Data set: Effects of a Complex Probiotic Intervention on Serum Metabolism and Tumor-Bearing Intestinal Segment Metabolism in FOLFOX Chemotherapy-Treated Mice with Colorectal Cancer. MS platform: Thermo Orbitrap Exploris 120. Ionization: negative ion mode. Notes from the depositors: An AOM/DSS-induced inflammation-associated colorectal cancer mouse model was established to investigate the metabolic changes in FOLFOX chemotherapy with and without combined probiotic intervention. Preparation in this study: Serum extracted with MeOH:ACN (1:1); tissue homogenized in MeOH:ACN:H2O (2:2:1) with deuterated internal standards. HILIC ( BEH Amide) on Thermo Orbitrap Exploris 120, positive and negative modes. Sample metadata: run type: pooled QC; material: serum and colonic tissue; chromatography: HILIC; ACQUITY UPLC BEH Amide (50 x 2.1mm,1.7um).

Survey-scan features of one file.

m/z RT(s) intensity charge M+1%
163.006 158 2.2e4 - -
189.066 158 1.6e6 1 10
179.055 158 1.6e6 1 8
101.024 158 6.9e5 - -
165.033 158 2.2e5 - -
200.092 158 1.9e5 - -
99.008 158 1.5e5 - -
439.192 158 1.3e5 - -
71.014 158 1.3e5 - -
365.088 158 1.3e5 - -
150.022 158 1.2e5 - -
384.198 158 1.1e5 - -
209.066 158 1.1e5 - -
359.118 158 9.9e4 - -
410.146 158 9.8e4 - -
208.028 158 9.6e4 - -
247.165 158 9.2e4 - -
396.118 158 8.9e4 - -
286.964 158 8.7e4 - -
374.144 158 8.2e4 - -
190.050 158 8.1e4 - -
217.061 158 6.6e4 - -
288.962 158 6.1e4 - -
335.077 158 5.3e4 - -
325.160 158 5.1e4 - -
113.035 158 4.9e4 - -
267.123 158 4.9e4 - -
82.029 158 4.8e4 - -
255.250 158 4.6e4 - -
157.025 158 4.6e4 - -
364.092 158 4.4e4 - -
643.087 158 4.2e4 - -
363.069 158 3.5e4 - -
260.058 158 3.1e4 - -
418.324 158 2.9e4 - -
225.795 158 2.4e4 - -
209.045 158 2.2e4 - -
215.032 159 1.3e6 1 7
398.165 159 1.2e6 1 17
281.098 159 9.8e5 1 9
176.092 159 8.2e5 - -
437.213 159 5.7e5 - -
112.985 159 3.0e5 - -
283.029 159 2.9e5 - -
303.080 159 2.6e5 - -
193.035 159 2.5e5 - -
428.176 159 2.2e5 - -
322.076 159 2.1e5 - -
88.040 159 2.1e5 - -
102.056 159 1.2e5 - -
154.036 159 1.2e5 - -
254.079 159 1.1e5 - -
185.012 159 1.1e5 - -
267.082 159 1.0e5 - -
473.238 159 8.4e4 - -
207.077 159 8.3e4 - -
481.235 159 7.6e4 - -
282.032 159 7.5e4 - -
154.062 159 6.3e4 - -
481.202 159 5.9e4 - -
313.039 159 4.7e4 - -
325.076 159 4.7e4 - -
195.050 159 4.5e4 - -
285.093 159 4.3e4 - -
257.938 159 4.0e4 - -
172.957 159 3.8e4 - -
200.103 159 3.5e4 - -
205.052 159 3.4e4 - -
349.124 159 3.0e4 - -
130.014 159 3.0e4 - -
165.019 159 2.7e4 - -
139.014 159 2.5e4 - -
179.988 159 2.3e4 - -
197.118 159 2.3e4 - -
142.998 159 2.3e4 - -
397.114 160 3.7e5 - -
635.282 160 3.0e5 - -
457.235 160 1.8e5 1 27
406.151 160 1.8e5 - -
128.071 160 1.8e5 - -
336.134 160 1.4e5 - -
219.977 160 1.1e5 - -
234.975 160 9.4e4 - -
143.991 160 7.8e4 - -
199.058 160 6.5e4 - -
321.080 160 5.7e4 - -
188.092 160 5.6e4 - -
354.102 160 3.9e4 - -
435.251 160 3.8e4 - -
192.958 160 3.7e4 - -
236.991 160 2.8e4 - -
146.045 160 2.1e5 - -
303.070 160 7.0e4 - -
251.078 160 6.7e4 - -
431.219 160 3.8e4 - -
279.252 160 2.7e4 - -
229.007 161 6.8e4 - -
332.153 161 5.3e4 - -
119.946 161 4.2e4 - -
236.004 161 3.7e4 - -
255.046 161 3.6e4 - -
325.088 162 1.1e6 1 10
272.061 162 1.0e6 1 7
181.047 162 3.7e5 - -
203.045 162 1.4e5 - -
311.222 162 6.9e4 - -
330.030 162 5.2e4 - -
222.951 162 3.3e4 - -
279.046 162 2.4e4 - -
339.067 162 2.4e4 - -
299.072 162 4.4e5 1 9
433.235 162 3.3e5 1 22
244.043 162 2.2e5 - -
342.086 162 1.0e5 - -
148.970 162 4.7e4 - -
235.952 162 3.6e4 - -
309.057 162 3.0e4 - -
330.137 163 6.4e4 - -
171.040 163 5.8e4 - -
370.078 163 5.4e4 - -
356.170 163 2.7e4 - -
284.061 163 2.6e4 - -
209.948 164 1.0e6 1 13
101.024 164 5.0e5 - -
225.926 164 6.3e4 - -
303.094 164 5.4e4 - -
351.986 164 4.4e4 - -
132.094 164 2.7e4 - -
116.035 164 1.1e6 - -
267.009 164 7.8e5 1 7
608.046 164 4.6e5 1 19
592.072 164 4.5e5 - -
488.003 164 3.8e5 1 11
472.029 164 3.4e5 - -
74.024 164 1.2e5 - -
282.983 164 1.1e5 - -
503.977 164 1.1e5 - -
468.169 164 6.2e4 - -
445.131 164 5.6e4 - -
466.013 164 5.5e4 - -
342.994 164 4.8e4 - -
419.116 164 4.3e4 - -
411.093 164 4.0e4 - -
224.004 164 3.2e4 - -
263.037 164 3.0e4 - -
369.120 165 1.3e6 1 15
387.052 165 1.2e6 1 11
403.026 165 6.8e5 1 12
244.066 165 5.5e5 - -
340.020 165 2.1e5 - -
259.012 165 2.1e5 - -
397.114 165 1.9e5 - -
160.061 165 1.8e5 - -
463.038 165 9.6e4 - -
461.126 165 8.9e4 - -
469.055 165 7.5e4 - -
299.966 165 7.4e4 - -
227.128 165 7.3e4 - -
396.118 165 7.2e4 - -
379.067 165 5.7e4 - -
409.033 165 5.7e4 - -
409.234 165 5.4e4 - -
365.088 165 5.2e4 - -
228.204 165 2.2e4 - -
165.005 166 1.8e6 1 7
181.071 166 9.9e5 1 7
229.118 166 3.0e5 - -
277.072 166 2.7e5 - -
235.081 166 2.6e5 - -
144.066 166 1.3e5 - -
572.124 166 8.2e4 - -
259.129 166 7.6e4 - -
545.040 166 6.4e4 - -
133.050 166 6.0e4 - -
182.045 166 5.9e4 - -
280.007 166 4.6e4 - -
437.997 166 3.7e4 - -
217.047 167 1.9e6 1 8
245.042 167 6.7e5 - -
314.063 167 5.1e5 - -
298.069 167 5.0e5 - -
179.020 167 4.6e5 - -
192.029 167 2.9e5 - -
132.867 167 2.3e5 - -
247.039 167 2.3e5 - -
316.060 167 1.8e5 - -
328.121 167 1.5e5 - -
272.053 167 1.4e5 - -
240.098 167 1.1e5 - -
339.091 167 1.0e5 - -
276.076 167 9.9e4 - -
260.979 167 7.7e4 - -
130.050 167 5.2e5 - -
310.113 167 2.3e5 - -
99.008 167 1.9e5 - -
127.026 167 1.3e5 - -
296.097 167 1.2e5 - -
422.023 167 8.3e4 - -
226.057 167 7.6e4 - -
451.087 167 4.5e4 - -
173.104 167 3.2e4 - -
344.134 168 1.5e6 1 16
310.149 168 1.0e6 1 14
98.024 168 9.7e5 - -
278.087 168 6.8e5 1 13
243.097 168 5.0e5 - -
96.020 168 4.9e5 - -
183.028 168 4.5e5 - -
129.030 168 4.1e5 - -
117.019 168 3.5e5 - -
105.037 168 3.3e5 - -
281.087 168 2.9e5 - -
283.097 168 2.8e5 - -
169.061 168 2.3e5 - -
311.060 168 2.2e5 - -
285.100 168 2.1e5 - -
253.055 168 1.9e5 - -
156.052 168 1.8e5 - -
285.070 168 1.8e5 - -
381.007 168 1.8e5 - -
155.001 168 1.8e5 - -
208.028 168 1.7e5 - -
147.029 168 1.6e5 - -
264.034 168 1.5e5 - -
383.144 168 1.5e5 - -
82.954 168 1.3e5 - -
265.068 168 1.2e5 - -
203.022 168 1.2e5 - -
229.143 168 1.2e5 - -
321.066 168 1.2e5 - -
243.048 168 1.2e5 - -
133.014 168 1.2e5 - -
174.992 168 1.1e5 - -
313.168 168 1.0e5 - -
349.124 168 1.0e5 - -
220.995 168 9.6e4 - -
151.006 168 9.0e4 - -
461.310 168 8.9e4 - -
435.294 168 8.6e4 - -
293.048 168 8.5e4 - -
335.108 168 8.2e4 - -
264.071 168 7.9e4 - -
246.074 168 7.6e4 - -
249.024 168 7.3e4 - -
196.061 168 7.2e4 - -
153.016 168 6.9e4 - -
96.017 168 6.9e4 - -
299.097 168 6.8e4 - -
459.295 168 6.8e4 - -
163.006 168 6.6e4 - -
282.100 168 6.6e4 - -
161.054 168 6.2e4 - -
102.019 168 6.2e4 - -
325.183 168 6.2e4 - -
114.019 168 6.1e4 - -
335.133 168 6.1e4 - -
385.115 168 5.8e4 - -
84.951 168 5.2e4 - -
298.993 168 4.6e4 - -
270.251 168 4.3e4 - -
335.078 168 4.2e4 - -
465.995 168 4.1e4 - -
140.023 168 3.2e4 - -
359.118 169 1.7e6 1 15
546.170 169 8.8e5 - -
324.092 169 7.9e5 - -
267.082 169 5.3e5 - -
87.020 169 3.7e5 - -
309.092 169 3.7e5 - -
299.005 169 3.2e5 - -
325.160 169 2.2e5 - -
473.238 169 2.2e5 - -
130.998 169 1.9e5 - -
268.066 169 1.8e5 - -
115.003 169 1.7e5 - -
243.134 169 1.6e5 - -
463.091 169 1.4e5 - -
195.050 169 1.3e5 - -
362.094 169 1.2e5 - -
401.074 169 1.2e5 - -
72.993 169 1.0e5 - -
337.053 169 9.1e4 - -
267.072 169 8.6e4 - -
222.061 169 8.4e4 - -
292.085 169 7.9e4 - -
422.113 169 7.4e4 - -
261.045 169 6.8e4 - -
86.032 169 6.7e4 - -
229.002 169 6.5e4 - -
186.076 169 5.9e4 - -
402.088 169 5.8e4 - -
282.032 169 5.7e4 - -
383.993 169 5.1e4 - -
193.034 169 3.7e5 - -
230.046 169 2.8e5 - -
283.028 169 2.6e5 - -
254.015 169 2.3e5 - -
550.313 169 2.0e5 - -
129.019 169 1.9e5 - -
307.083 169 1.7e5 - -
147.066 169 1.5e5 - -
219.076 169 1.3e5 - -
223.019 169 1.2e5 - -
333.006 169 1.2e5 - -
86.024 169 1.1e5 - -
321.079 169 1.1e5 - -
357.109 169 9.2e4 - -
112.015 169 8.5e4 - -
452.081 169 8.3e4 - -
162.022 169 8.1e4 - -
238.993 169 7.5e4 - -
305.022 169 7.0e4 - -
261.058 169 6.9e4 - -
154.062 169 6.0e4 - -
449.106 169 4.6e4 - -
341.082 170 9.5e5 - -
105.037 170 3.4e5 - -
306.032 170 3.3e5 - -
157.025 170 1.8e5 - -
302.071 170 1.4e5 - -
134.865 170 1.4e5 - -
235.118 170 1.2e5 - -
260.076 170 9.9e4 - -
333.048 170 8.6e4 - -
366.137 170 7.8e4 - -
413.289 170 7.4e4 - -
155.020 170 5.2e4 - -
313.077 170 4.9e4 - -
311.168 170 4.5e4 - -
105.019 170 4.3e4 - -
201.025 171 8.4e5 - -
179.107 171 2.8e5 - -
283.067 171 1.9e5 - -
223.097 171 1.9e5 - -
281.066 171 1.8e5 - -
150.039 171 1.5e5 - -
235.973 171 1.5e5 - -
100.040 171 7.4e4 - -
158.988 171 6.4e4 - -
91.776 171 4.5e4 - -
79.957 171 1.6e6 - -
225.087 171 2.0e5 - -
304.235 171 1.9e5 - -
415.144 172 9.2e5 1 15
137.035 172 8.1e5 - -
411.982 172 3.7e5 - -
1021.085 172 3.5e5 - -
387.106 172 2.4e5 - -
912.044 172 2.3e5 - -
257.238 172 1.2e5 - -
948.092 172 1.1e5 - -
1162.073 172 1.1e5 - -
381.083 172 9.6e4 - -
301.216 172 6.8e4 - -
1082.587 172 5.8e4 - -
125.006 173 1.6e6 - -
1124.119 173 1.5e6 1 62
1061.612 173 8.5e5 1 92
936.599 173 6.3e5 2 90
811.585 173 6.2e5 1 59
1124.620 173 5.1e5 2 180
1063.112 173 4.1e5 - -
374.035 173 3.8e5 - -
199.072 173 3.2e5 - -
875.591 173 2.9e5 - -
812.086 173 2.5e5 2 150
1073.602 173 2.1e5 1 46
1198.619 173 2.0e5 - -
1010.096 173 1.7e5 - -
1072.604 173 1.6e5 - -
955.576 173 1.6e5 - -
1135.110 173 1.6e5 2 92
1019.081 173 1.3e5 - -
886.081 173 1.3e5 - -
81.953 173 1.2e5 - -
893.069 173 1.1e5 - -
474.108 173 1.1e5 - -
1018.085 173 1.1e5 - -
106.980 173 1.0e5 - -
395.098 173 6.6e4 - -
297.279 173 5.9e4 - -
286.059 173 6.6e5 - -
771.058 173 4.4e5 - -
278.980 173 3.1e5 - -
665.163 173 2.9e5 - -
662.014 173 2.7e5 - -
166.017 173 1.1e5 - -
242.076 173 1.1e5 - -
267.232 173 9.6e4 - -
284.043 173 6.2e4 - -
307.138 173 6.0e4 - -
332.078 174 1.4e6 2 21
403.101 174 9.3e5 1 16
492.118 174 6.8e5 1 22
521.032 174 5.3e5 - -
646.046 174 3.4e5 - -
537.004 174 3.3e5 - -
555.152 174 3.2e5 1 23
787.031 174 3.0e5 - -
364.090 174 2.4e5 - -
